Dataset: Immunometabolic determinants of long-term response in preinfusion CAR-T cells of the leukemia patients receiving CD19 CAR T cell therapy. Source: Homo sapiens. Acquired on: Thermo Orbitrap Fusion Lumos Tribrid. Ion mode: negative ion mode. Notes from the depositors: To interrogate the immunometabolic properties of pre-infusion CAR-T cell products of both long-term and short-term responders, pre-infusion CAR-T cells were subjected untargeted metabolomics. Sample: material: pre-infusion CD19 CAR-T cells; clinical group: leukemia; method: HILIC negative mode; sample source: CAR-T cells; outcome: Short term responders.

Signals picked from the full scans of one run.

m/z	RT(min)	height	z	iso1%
239.0324	1.14	8.6e4	-	-
287.9790	1.14	8.0e4	-	-
291.9697	1.14	7.7e4	-	-
265.9468	1.14	7.7e4	-	-
132.9425	1.14	7.5e4	-	-
87.0200	1.14	6.1e4	-	-
164.8999	1.14	5.6e4	-	-
156.9985	1.14	4.6e4	-	-
460.7638	1.14	4.4e4	-	-
82.0410	1.14	4.2e4	-	-
78.9590	1.14	3.3e4	-	-
151.0512	1.14	3.1e4	-	-
170.0458	1.14	3.0e4	-	-
128.9497	1.15	1.1e5	-	-
197.0934	1.15	9.3e4	-	-
112.0041	1.15	8.2e4	-	-
242.1033	1.15	7.5e4	-	-
142.0509	1.15	4.5e4	-	-
288.9753	1.15	4.1e4	-	-
404.0154	1.15	3.9e4	-	-
268.1303	1.15	3.5e4	-	-
157.0256	1.15	3.1e4	-	-
126.0310	1.15	2.8e4	-	-
133.9236	1.16	8.0e4	-	-
287.9754	1.16	7.7e4	-	-
432.9536	1.16	5.8e4	-	-
97.0407	1.16	5.3e4	-	-
172.0617	1.16	4.6e4	-	-
125.0357	1.16	4.3e4	-	-
86.0247	1.16	4.2e4	-	-
295.0850	1.16	3.5e4	-	-
147.0119	1.16	3.0e4	-	-
244.9758	1.17	1.6e5	-	-
144.0666	1.17	5.2e4	-	-
264.9400	1.17	4.7e4	-	-
222.1347	1.17	3.5e4	-	-
215.1030	1.17	3.1e4	-	-
154.0258	1.17	2.5e4	-	-
98.9391	1.18	1.7e5	-	-
102.9320	1.18	1.1e5	-	-
